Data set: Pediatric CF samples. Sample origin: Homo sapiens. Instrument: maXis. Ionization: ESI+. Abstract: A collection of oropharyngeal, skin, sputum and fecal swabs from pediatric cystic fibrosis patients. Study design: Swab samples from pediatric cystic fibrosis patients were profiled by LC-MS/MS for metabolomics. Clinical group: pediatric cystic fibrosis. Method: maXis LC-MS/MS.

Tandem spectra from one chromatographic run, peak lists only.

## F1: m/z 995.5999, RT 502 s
87.0400 [5]
289.1624 [5]
344.1364 [5]
411.2112 [6]
415.4674 [6]
426.8674 [6]
453.3379 [5]
454.7111 [5]
500.8492 [6]
513.3467 [6]
542.2828 [5]
542.6691 [6]
546.0723 [6]
592.9457 [5]
608.8040 [5]
613.4001 [6]
615.4005 [7]
702.0870 [5]
721.3204 [5]
785.5955 [5]
863.5291 [6]
995.5948 [100]

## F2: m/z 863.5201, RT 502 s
163.0724 [4]
229.2075 [3]
317.1683 [4]
328.2409 [4]
329.1943 [3]
349.2062 [3]
349.2405 [3]
397.3434 [3]
442.3031 [3]
451.7274 [3]
461.2173 [4]
469.3236 [4]
498.5608 [3]
523.2902 [5]
527.2921 [3]
547.2931 [4]
549.3143 [5]
716.1214 [4]
861.5420 [3]
861.5963 [4]
861.8553 [3]
863.5200 [100]

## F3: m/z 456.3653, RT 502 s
94.0664 [62]
97.0587 [97]
117.0630 [60]
121.0600 [100]
137.0894 [68]
137.1278 [67]
149.0637 [66]
149.0892 [64]
159.1086 [94]
160.1185 [58]
162.1029 [57]
171.1152 [100]
177.1212 [71]
177.1591 [57]
187.1486 [75]
194.1585 [82]
208.2150 [70]
214.1581 [70]
253.1660 [56]
315.2623 [84]
409.3526 [86]
421.3494 [64]

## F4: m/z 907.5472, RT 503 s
109.0709 [4]
144.1737 [4]
209.1490 [4]
258.1438 [3]
317.1945 [5]
318.9219 [4]
338.1081 [4]
374.1963 [4]
380.2330 [3]
411.3597 [15]
412.3661 [4]
429.3661 [3]
437.2440 [5]
438.8364 [4]
464.8297 [4]
502.0985 [4]
546.2812 [5]
591.3246 [5]
597.2761 [8]
644.6949 [3]
903.5421 [5]
907.5501 [100]

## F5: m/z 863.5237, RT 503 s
164.9172 [4]
187.1392 [4]
191.1335 [4]
223.1180 [4]
229.1385 [4]
263.1913 [3]
282.2558 [4]
291.1975 [4]
388.9564 [4]
389.2722 [3]
400.1814 [3]
411.7251 [4]
413.3828 [3]
428.2353 [6]
515.2751 [5]
525.0571 [6]
529.3065 [3]
549.2582 [4]
551.3143 [4]
860.5667 [4]
861.5763 [4]
863.5219 [100]

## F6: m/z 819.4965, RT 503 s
133.0820 [5]
138.1328 [4]
149.0535 [5]
173.1279 [4]
177.1064 [5]
193.0880 [4]
202.1526 [4]
245.1527 [4]
291.2255 [7]
326.1901 [4]
369.2882 [4]
415.2412 [4]
495.2786 [4]
501.3249 [4]
504.3084 [3]
572.2593 [4]
605.3495 [4]
621.4102 [4]
679.3894 [4]
816.5922 [5]
817.5019 [5]
819.4974 [100]

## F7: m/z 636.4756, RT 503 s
117.0871 [18]
133.0798 [4]
157.0855 [5]
157.1162 [6]
175.1315 [25]
193.1380 [4]
204.1522 [5]
233.1716 [16]
251.1810 [4]
291.2172 [4]
315.1240 [5]
325.1964 [60]
326.1989 [9]
337.1008 [100]
338.1035 [12]
349.2547 [4]
365.1371 [5]
407.2966 [5]
411.3526 [7]
633.3383 [5]
633.4478 [6]
634.4161 [5]

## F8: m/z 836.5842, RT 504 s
141.1561 [32]
177.1123 [12]
229.2177 [23]
273.2416 [26]
337.1060 [16]
365.1316 [42]
365.1921 [14]
366.1394 [15]
371.2136 [13]
406.1932 [12]
411.1374 [12]
495.2573 [70]
496.2548 [15]
497.2766 [23]
575.3489 [14]
591.3556 [15]
679.3974 [12]
680.3954 [14]
819.5557 [100]
820.5577 [27]
821.5764 [15]
833.5499 [14]

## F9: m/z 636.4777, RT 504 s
115.0700 [10]
117.0865 [37]
133.0843 [7]
157.0991 [9]
157.1175 [8]
175.1293 [30]
176.1288 [7]
186.1222 [7]
233.1697 [29]
262.1961 [6]
273.1801 [7]
291.2170 [14]
303.2173 [9]
325.1958 [100]
325.2652 [6]
326.1973 [9]
337.1024 [86]
338.1049 [11]
365.1377 [5]
633.3978 [7]
633.4402 [11]
634.4075 [6]

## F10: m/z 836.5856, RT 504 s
141.1611 [12]
149.0536 [12]
185.1899 [13]
265.1461 [14]
273.2353 [32]
286.2182 [12]
301.1032 [14]
305.1530 [12]
337.0963 [12]
345.8586 [12]
365.1311 [35]
365.1833 [16]
366.1313 [15]
495.2613 [70]
503.2894 [19]
523.2813 [14]
819.5587 [100]
820.5518 [35]
821.5467 [12]
833.5056 [14]
834.5098 [18]
836.5842 [13]

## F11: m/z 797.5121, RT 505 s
149.0530 [7]
150.0542 [5]
193.1214 [6]
207.2042 [5]
233.2187 [5]
323.0844 [6]
325.2011 [11]
337.1021 [9]
411.1357 [8]
460.2765 [4]
481.3184 [8]
487.3076 [7]
495.2526 [21]
522.3719 [5]
539.3622 [5]
598.4687 [6]
636.3666 [5]
713.7631 [5]
776.5210 [5]
795.4056 [6]
795.5064 [7]
797.5128 [100]

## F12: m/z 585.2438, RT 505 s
116.0512 [7]
175.0742 [6]
187.1033 [7]
205.0421 [6]
207.0547 [5]
269.1336 [5]
271.1323 [5]
313.1818 [5]
328.9803 [5]
337.1045 [18]
365.1337 [13]
366.1362 [17]
463.1971 [11]
464.2058 [8]
484.2919 [5]
517.3743 [5]
523.2701 [5]
561.2183 [5]
577.4033 [10]
583.3040 [8]
583.4335 [6]
585.2417 [100]

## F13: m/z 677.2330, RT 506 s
138.0885 [4]
158.0793 [7]
163.0715 [3]
337.1014 [50]
338.1075 [7]
365.1346 [100]
366.1378 [19]
512.4297 [6]
514.4092 [15]
515.4120 [3]
555.1978 [4]
677.2392 [19]

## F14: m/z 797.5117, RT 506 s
87.0364 [4]
119.0479 [5]
121.0969 [4]
124.9964 [5]
127.1082 [5]
133.0817 [5]
149.0556 [6]
175.0641 [5]
177.1183 [5]
187.1310 [4]
316.2841 [5]
337.1031 [11]
365.1346 [9]
439.1922 [4]
484.3878 [7]
489.3326 [8]
495.2547 [17]
776.5226 [7]
777.5314 [5]
794.4809 [4]
794.5430 [4]
797.5152 [100]

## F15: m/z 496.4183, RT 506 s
91.0494 [9]
118.0229 [8]
157.0467 [8]
163.0745 [7]
165.0897 [8]
173.1245 [11]
186.0939 [7]
190.0963 [7]
195.0968 [8]
233.0737 [24]
234.0772 [8]
269.1368 [17]
329.0833 [18]
365.1969 [17]
367.1098 [10]
385.1447 [55]
386.1422 [15]
441.2061 [100]
442.2081 [26]
443.2181 [13]
461.3193 [8]
479.3395 [8]

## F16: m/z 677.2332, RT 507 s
337.1029 [44]
338.1068 [6]
365.1328 [100]
366.1405 [12]
457.1277 [4]
514.4115 [4]
555.1948 [4]
677.2351 [19]

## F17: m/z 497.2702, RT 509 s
89.0544 [3]
147.0775 [3]
152.0514 [3]
165.0860 [7]
169.0248 [4]
184.0715 [3]
187.1533 [3]
222.1559 [3]
223.0215 [3]
261.1028 [3]
269.1289 [7]
270.1392 [3]
290.2230 [4]
329.0810 [5]
333.2732 [3]
339.2029 [3]
385.1465 [33]
386.1509 [11]
441.2094 [69]
442.2064 [10]
495.3541 [5]
497.2712 [100]

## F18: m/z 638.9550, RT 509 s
117.0862 [21]
159.1341 [7]
175.1282 [28]
186.1236 [14]
233.1727 [31]
270.7078 [7]
291.2168 [12]
292.2191 [9]
325.1967 [100]
326.1990 [16]
327.2077 [7]
331.2089 [12]
337.1026 [78]
338.1026 [15]
389.2526 [8]
407.2994 [6]
447.2911 [12]
505.3346 [10]
563.3752 [8]
621.4210 [9]
637.3110 [18]
637.4210 [6]

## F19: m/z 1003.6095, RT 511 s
425.2857 [28]
426.2905 [6]
427.3083 [7]
449.1886 [3]
579.3199 [6]
601.3101 [100]
602.3105 [33]
603.3265 [5]
604.3140 [3]
765.5629 [3]

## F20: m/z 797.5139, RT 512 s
177.1055 [4]
181.0778 [4]
184.0651 [4]
262.2486 [5]
273.2674 [4]
337.1006 [19]
338.1098 [6]
339.2404 [4]
401.2824 [6]
425.2156 [4]
433.3823 [3]
445.3004 [8]
481.2755 [100]
482.2310 [4]
482.2805 [19]
483.2853 [10]
483.3805 [6]
601.3082 [23]
602.3018 [4]
776.5486 [4]
795.5049 [5]
797.5155 [77]

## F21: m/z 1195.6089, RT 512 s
601.3077 [18]
602.3123 [4]
617.2844 [100]
618.2856 [30]
619.2853 [8]

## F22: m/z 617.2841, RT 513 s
82.0680 [7]
135.1204 [7]
153.0508 [8]
178.1596 [7]
180.9849 [6]
182.1922 [6]
192.1773 [6]
207.1047 [6]
242.1812 [6]
293.2075 [7]
296.2391 [6]
319.1108 [14]
337.0995 [7]
389.2106 [7]
401.2861 [15]
437.2267 [6]
561.2355 [10]
583.3843 [6]
599.4165 [7]
614.4070 [13]
615.4388 [45]
617.2858 [100]

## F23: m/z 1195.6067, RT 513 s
601.3093 [14]
602.3140 [6]
617.2847 [100]
618.2903 [28]
619.2924 [14]
620.2841 [4]

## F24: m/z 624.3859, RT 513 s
162.9731 [10]
180.9848 [32]
234.9979 [14]
237.0509 [9]
238.0506 [9]
244.9796 [15]
262.9930 [100]
263.9938 [14]
277.2108 [11]
280.2527 [7]
293.1104 [16]
319.0581 [17]
325.1934 [9]
375.1194 [8]
393.1220 [14]
411.3612 [13]
449.1903 [9]
481.2486 [8]
505.2505 [8]
579.3191 [7]
621.4022 [15]
622.4115 [13]

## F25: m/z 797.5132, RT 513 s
217.1106 [3]
337.1027 [37]
338.1042 [9]
481.2739 [100]
482.2769 [35]
483.2832 [4]
601.3163 [6]
797.5161 [49]

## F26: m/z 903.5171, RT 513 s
601.3110 [100]
602.3140 [27]
603.3158 [6]
604.3141 [3]

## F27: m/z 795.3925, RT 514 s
337.1040 [29]
338.1060 [7]
481.2769 [100]
482.2798 [25]
483.2840 [3]
775.5344 [3]

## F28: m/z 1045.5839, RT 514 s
293.2129 [4]
467.2638 [12]
507.2755 [4]
561.4654 [4]
579.3226 [4]
601.3097 [100]
602.3141 [36]
603.3272 [8]
710.8514 [3]
969.6742 [3]
1041.5387 [3]
1043.5891 [5]

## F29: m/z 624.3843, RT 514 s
95.0797 [7]
180.9830 [25]
187.1292 [10]
189.1586 [16]
191.0668 [8]
205.1926 [7]
228.1221 [7]
262.9930 [100]
283.1734 [7]
305.1386 [7]
309.1717 [10]
319.0518 [33]
325.1956 [34]
349.1963 [9]
365.1375 [10]
375.1095 [7]
393.1346 [17]
394.1314 [7]
395.3618 [9]
449.1927 [10]
621.3958 [26]
622.4062 [23]

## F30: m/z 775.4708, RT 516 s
164.9172 [3]
184.0713 [4]
185.1413 [3]
223.1253 [4]
227.1217 [6]
254.1464 [4]
289.2035 [4]
290.1585 [3]
305.1870 [4]
337.0983 [4]
346.8973 [4]
407.2676 [3]
414.3547 [4]
420.3466 [3]
435.2049 [7]
445.2573 [4]
463.3122 [13]
565.2967 [4]
773.3812 [7]
773.4674 [8]
773.5436 [6]
775.4709 [100]

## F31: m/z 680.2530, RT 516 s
337.1024 [43]
338.1059 [9]
365.1331 [100]
366.1366 [16]
613.4047 [3]

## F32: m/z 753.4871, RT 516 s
101.0526 [5]
107.0774 [4]
118.0905 [5]
149.0546 [6]
159.1160 [4]
178.1225 [5]
193.1227 [8]
215.1003 [5]
281.1734 [5]
285.2872 [5]
313.2401 [5]
323.0883 [8]
339.2420 [4]
357.2643 [5]
367.1160 [9]
401.2813 [16]
436.2104 [6]
463.2478 [5]
471.1662 [5]
734.5208 [6]
751.5314 [4]
753.4860 [100]

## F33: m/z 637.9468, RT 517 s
98.0671 [6]
115.0705 [30]
127.1094 [6]
133.0835 [10]
157.1161 [9]
173.1173 [5]
177.1066 [5]
229.1335 [5]
249.1368 [6]
271.1902 [6]
283.2559 [10]
289.1943 [8]
305.2730 [5]
325.1967 [100]
326.1955 [20]
337.0635 [7]
337.1019 [83]
338.1053 [21]
397.3384 [6]
505.3298 [6]
523.2654 [5]
635.4035 [9]

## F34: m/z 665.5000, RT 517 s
108.0847 [11]
117.0864 [74]
175.0880 [11]
175.1292 [40]
227.1406 [12]
233.1713 [79]
255.1542 [17]
291.2144 [36]
309.2269 [17]
325.1945 [41]
337.1038 [23]
349.2540 [14]
360.2469 [12]
365.1344 [100]
407.3004 [10]
408.2983 [12]
427.3653 [14]
484.3900 [14]
484.4358 [22]
503.4471 [22]
601.3168 [15]
663.4321 [13]

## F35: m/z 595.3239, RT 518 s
89.0197 [4]
99.0023 [6]
149.0621 [4]
152.9906 [13]
180.9862 [76]
198.9956 [17]
216.9850 [6]
219.0007 [14]
234.9972 [25]
237.0508 [13]
244.9823 [16]
262.9930 [100]
263.9949 [7]
275.0657 [4]
281.0043 [7]
291.0577 [8]
293.1110 [5]
319.0565 [10]
320.0609 [5]
375.1205 [5]
449.1905 [6]
593.3580 [4]

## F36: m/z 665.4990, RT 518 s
117.0866 [100]
133.0798 [16]
157.1181 [16]
175.1301 [69]
176.1361 [32]
186.1217 [43]
204.1505 [19]
215.1449 [14]
233.1734 [72]
251.1797 [28]
291.2173 [27]
325.1990 [62]
331.2438 [13]
337.1020 [21]
365.1326 [77]
366.1339 [13]
407.3043 [18]
484.4285 [26]
502.4495 [19]
505.3255 [23]
563.3798 [13]
663.4577 [18]

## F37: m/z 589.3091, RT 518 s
143.0330 [30]
163.0486 [13]
171.0226 [18]
189.0402 [22]
199.0906 [10]
209.0531 [46]
213.1619 [9]
227.0919 [10]
245.0971 [27]
253.1418 [11]
265.1194 [18]
270.1852 [9]
295.1515 [14]
309.0508 [10]
321.1784 [10]
379.2085 [30]
380.2134 [16]
397.2184 [31]
411.3575 [15]
533.2461 [26]
587.3193 [8]
589.3108 [100]

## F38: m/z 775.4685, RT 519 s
85.0991 [4]
125.0944 [5]
131.0751 [3]
133.0792 [9]
300.2920 [4]
309.2385 [3]
325.2026 [3]
337.1056 [3]
347.2542 [4]
359.2224 [4]
365.1305 [19]
366.1437 [3]
412.3994 [4]
435.2109 [19]
445.3119 [3]
505.3582 [3]
547.3057 [4]
601.3572 [3]
772.4709 [6]
773.3890 [4]
773.4881 [6]
775.4741 [100]

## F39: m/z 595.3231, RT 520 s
99.0053 [30]
152.9869 [18]
155.0662 [14]
162.9714 [22]
173.0792 [12]
175.1420 [9]
180.9856 [100]
181.9836 [9]
198.9980 [39]
219.0021 [11]
234.9990 [12]
237.0545 [21]
262.9942 [52]
293.1153 [11]
296.9962 [15]
353.0539 [10]
365.1313 [14]
375.1196 [9]
409.1291 [14]
413.3666 [14]
563.3788 [11]
593.3747 [11]

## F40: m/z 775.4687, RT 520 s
117.0879 [4]
147.1151 [5]
151.0070 [3]
161.0981 [4]
184.0725 [6]
244.1612 [5]
252.1866 [6]
276.2387 [4]
337.1072 [5]
365.1337 [18]
366.1418 [4]
445.3394 [4]
451.1956 [4]
462.2773 [4]
547.3045 [4]
565.8661 [4]
623.3260 [4]
772.4617 [3]
773.3739 [7]
773.4814 [4]
773.5702 [5]
775.4697 [100]

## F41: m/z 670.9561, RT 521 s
115.0701 [13]
117.0869 [43]
163.0718 [20]
186.1226 [19]
215.1388 [15]
233.1732 [34]
234.1764 [13]
291.2144 [17]
325.1964 [24]
331.2131 [17]
365.1341 [20]
366.1348 [13]
389.2539 [26]
447.2939 [24]
487.3409 [13]
505.3287 [21]
563.3630 [16]
621.4052 [11]
667.9929 [16]
669.4197 [11]
669.4486 [13]
670.9545 [100]

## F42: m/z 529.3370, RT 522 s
125.0551 [7]
151.0734 [10]
169.0439 [15]
177.0492 [35]
178.0535 [5]
179.0664 [30]
180.0717 [6]
195.0625 [15]
197.0773 [6]
205.0473 [25]
207.0593 [25]
221.1161 [6]
223.0574 [70]
225.0713 [5]
233.0407 [14]
241.0664 [24]
251.0527 [100]
252.0574 [13]
269.0667 [29]
279.1175 [16]
280.1194 [6]
527.3572 [6]

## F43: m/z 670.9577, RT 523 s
117.0887 [10]
175.1319 [9]
186.1209 [13]
215.1400 [9]
233.1729 [9]
234.1730 [10]
235.1754 [6]
291.2159 [10]
325.1952 [8]
365.1281 [10]
366.1394 [6]
389.2481 [23]
447.2897 [16]
503.3134 [8]
505.3284 [11]
551.3181 [10]
561.3608 [6]
563.3770 [14]
621.4120 [16]
667.9645 [11]
668.5250 [7]
670.9573 [100]

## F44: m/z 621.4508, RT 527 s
106.0522 [28]
124.9991 [25]
145.0838 [26]
155.0981 [25]
155.1813 [34]
175.1237 [22]
233.1684 [27]
269.1378 [35]
271.1519 [27]
293.2041 [27]
309.2743 [100]
320.2336 [24]
321.2573 [25]
337.1087 [80]
342.2139 [23]
412.3694 [28]
437.2587 [23]
505.3581 [28]
526.3116 [25]
551.3013 [37]
561.3631 [34]
619.4674 [54]

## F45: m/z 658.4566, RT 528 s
97.0601 [3]
111.0711 [3]
115.0696 [5]
117.0898 [3]
121.0955 [3]
175.1216 [4]
183.1471 [3]
191.1783 [3]
199.1380 [5]
201.1600 [3]
221.0395 [3]
233.1713 [4]
275.0883 [3]
310.2813 [7]
311.2820 [4]
325.1934 [5]
363.3172 [3]
446.2589 [3]
451.3105 [4]
643.4497 [4]
656.4647 [6]
658.4589 [100]

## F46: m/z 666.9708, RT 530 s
97.0557 [10]
115.0715 [34]
157.1190 [17]
173.1136 [10]
185.1160 [25]
221.1407 [10]
253.1322 [10]
271.1863 [14]
301.1956 [9]
325.1988 [27]
326.1956 [9]
329.1933 [12]
337.1036 [17]
347.2168 [13]
349.1865 [12]
353.0731 [9]
365.1347 [56]
369.2209 [10]
389.2577 [9]
505.3343 [9]
619.4113 [10]
665.4323 [100]

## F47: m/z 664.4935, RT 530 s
115.0710 [52]
117.0858 [13]
173.1109 [24]
175.1287 [26]
185.1174 [10]
207.1331 [14]
231.1562 [19]
233.1725 [31]
261.1063 [12]
303.0414 [10]
311.1852 [10]
325.1961 [64]
329.1940 [15]
365.1309 [100]
379.2195 [10]
387.2285 [12]
423.3000 [19]
485.3919 [10]
505.3288 [14]
644.4377 [11]
645.4415 [10]
661.3669 [12]

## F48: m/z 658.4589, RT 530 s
87.0392 [20]
115.0721 [27]
117.0860 [19]
125.0144 [19]
158.1061 [15]
173.1136 [18]
195.1179 [17]
207.1105 [17]
227.1747 [17]
269.1931 [17]
271.1892 [20]
306.0356 [16]
311.1973 [31]
337.1065 [19]
339.1133 [17]
368.2772 [20]
441.2635 [16]
643.4574 [77]
644.4424 [19]
655.3565 [18]
655.4333 [21]
658.4568 [100]

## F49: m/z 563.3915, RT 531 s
95.0806 [3]
113.0506 [3]
125.0918 [4]
133.0842 [5]
135.1120 [4]
165.0846 [7]
191.0281 [4]
191.0665 [5]
207.0980 [26]
207.1320 [100]
208.1406 [15]
249.1434 [16]
250.1637 [5]
251.1210 [25]
267.1560 [20]
309.2766 [64]
310.2798 [11]
325.1927 [8]
337.2337 [9]
417.2965 [3]
561.3873 [3]
563.3919 [13]

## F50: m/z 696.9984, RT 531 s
117.0860 [49]
133.0788 [11]
175.1284 [58]
176.1292 [12]
233.1712 [42]
273.1781 [9]
309.2782 [100]
310.2775 [35]
349.2560 [11]
365.1358 [11]
389.2499 [10]
465.3412 [18]
483.3424 [9]
505.3362 [10]
621.4143 [12]
661.4407 [9]
674.5022 [9]
679.5020 [21]
680.4916 [17]
686.5136 [8]
695.3483 [10]
695.4055 [18]

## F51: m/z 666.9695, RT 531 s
115.0714 [12]
117.0857 [6]
133.0823 [4]
175.1232 [5]
231.1593 [7]
233.1690 [4]
313.1958 [5]
325.1976 [6]
343.2078 [4]
357.2865 [5]
365.1358 [15]
387.2392 [5]
401.1898 [4]
430.2878 [4]
447.2947 [4]
503.3041 [4]
509.4097 [4]
563.3755 [4]
650.6124 [5]
664.3422 [5]
665.3439 [10]
665.4329 [100]

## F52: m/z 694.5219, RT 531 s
99.0723 [13]
115.0713 [15]
117.0863 [72]
133.0827 [21]
157.1205 [15]
175.1287 [100]
186.1194 [11]
204.1534 [14]
233.1700 [36]
251.1907 [11]
270.7081 [29]
291.2181 [29]
309.2771 [63]
310.2787 [23]
337.1019 [44]
353.0824 [12]
365.1408 [12]
425.3092 [19]
447.2923 [16]
505.3184 [12]
637.3975 [11]
679.4922 [16]

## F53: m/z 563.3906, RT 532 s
165.0847 [6]
207.1006 [8]
207.1325 [43]
208.1336 [5]
249.1450 [5]
251.1225 [10]
267.1516 [8]
309.2762 [100]
310.2793 [18]

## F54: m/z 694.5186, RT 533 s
115.0709 [28]
117.0869 [91]
157.1213 [20]
175.1283 [100]
177.1103 [15]
215.1593 [17]
233.1718 [80]
234.1753 [26]
251.1837 [16]
273.2054 [20]
291.2129 [37]
291.7202 [17]
309.2781 [86]
337.1095 [18]
349.2553 [20]
367.2596 [23]
371.2371 [19]
407.3073 [16]
447.2890 [24]
505.3449 [19]
558.4193 [18]
679.4833 [16]

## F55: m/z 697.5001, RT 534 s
117.0866 [73]
157.1143 [28]
175.1306 [100]
215.1564 [18]
233.1715 [79]
244.1618 [39]
291.2106 [36]
292.2179 [23]
309.2753 [19]
349.0518 [26]
349.2541 [19]
389.2481 [23]
407.3010 [27]
423.1241 [68]
447.2949 [27]
479.1853 [39]
505.3265 [21]
553.2630 [24]
609.3253 [21]
679.4575 [19]
694.5116 [24]
697.4932 [21]

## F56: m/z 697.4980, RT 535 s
117.0863 [75]
118.0875 [21]
157.1178 [57]
175.1296 [100]
186.1201 [38]
233.1711 [79]
244.1644 [24]
291.2133 [60]
309.2247 [20]
309.2706 [23]
349.2532 [41]
367.0654 [53]
423.1282 [44]
447.2914 [33]
479.1869 [45]
505.3309 [24]
553.2634 [25]
563.3788 [37]
609.3405 [22]
621.4249 [25]
679.4774 [23]
697.4907 [24]

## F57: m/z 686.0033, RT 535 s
108.0804 [17]
115.0700 [42]
117.0855 [88]
137.1052 [17]
157.1195 [17]
175.1286 [100]
215.1598 [29]
233.1665 [40]
261.1107 [19]
291.2121 [29]
292.2266 [20]
299.7256 [20]
338.1114 [28]
349.2497 [35]
365.1339 [18]
367.2640 [19]
423.1182 [23]
447.2846 [34]
526.4393 [21]
683.4137 [30]
683.4744 [25]
684.4520 [20]

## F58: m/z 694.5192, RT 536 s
99.0773 [20]
115.0709 [28]
117.0861 [100]
137.1025 [12]
157.1168 [39]
158.1185 [11]
166.1232 [11]
175.1302 [81]
186.1210 [20]
215.1601 [12]
233.1722 [57]
234.1736 [15]
244.1660 [14]
291.2127 [45]
337.1023 [31]
349.2526 [18]
389.2556 [13]
407.2979 [16]
447.2921 [39]
505.3317 [25]
563.3788 [15]
621.4158 [18]

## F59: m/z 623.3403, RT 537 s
121.0958 [9]
170.1277 [7]
209.1508 [8]
220.9780 [8]
269.2020 [10]
279.0587 [8]
292.2643 [7]
313.2317 [22]
337.0895 [10]
357.2589 [10]
393.2024 [19]
393.3125 [8]
413.3783 [10]
437.3291 [11]
481.2847 [8]
521.2571 [9]
522.2845 [8]
549.2606 [7]
621.3246 [9]
621.4113 [100]
621.4887 [9]
623.3406 [62]

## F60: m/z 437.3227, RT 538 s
95.0812 [12]
109.1056 [11]
124.9967 [8]
161.1164 [9]
163.0696 [7]
163.1484 [11]
174.1268 [10]
175.1510 [8]
181.1059 [7]
199.1896 [7]
205.1234 [7]
210.1128 [8]
214.1043 [8]
217.1209 [7]
231.1452 [7]
234.1559 [8]
235.1787 [8]
259.2263 [6]
354.3277 [8]
385.3038 [7]
395.2922 [7]
437.3243 [100]

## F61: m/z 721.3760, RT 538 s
171.1103 [5]
183.1115 [5]
237.1667 [5]
253.1456 [6]
291.2141 [6]
312.0139 [5]
313.1949 [6]
321.0179 [5]
337.1016 [7]
338.1078 [7]
365.1326 [7]
415.2960 [6]
417.3769 [5]
437.3401 [7]
481.2637 [5]
591.2560 [8]
593.3297 [6]
665.3091 [8]
717.4521 [6]
719.3683 [9]
719.4590 [9]
721.3762 [100]

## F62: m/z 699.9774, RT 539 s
115.0692 [32]
117.0871 [62]
175.1321 [29]
233.1686 [50]
291.2159 [27]
349.0595 [44]
351.0681 [62]
367.0632 [44]
369.0786 [38]
389.2532 [39]
423.1255 [72]
425.1381 [77]
426.1440 [30]
447.2907 [43]
479.1888 [30]
481.2177 [26]
553.2609 [26]
555.2726 [24]
563.3795 [37]
679.4615 [45]
698.4650 [37]
699.9770 [100]

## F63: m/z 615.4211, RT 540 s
133.0825 [4]
143.0078 [4]
155.0294 [3]
165.0187 [3]
176.1081 [3]
231.0626 [4]
233.0732 [4]
243.0738 [3]
265.1872 [3]
285.0397 [3]
295.0785 [4]
319.1111 [3]
323.2686 [3]
337.0926 [3]
396.3740 [3]
409.3716 [4]
423.1878 [3]
595.5316 [3]
599.4203 [3]
600.4229 [4]
613.4335 [12]
615.4236 [100]
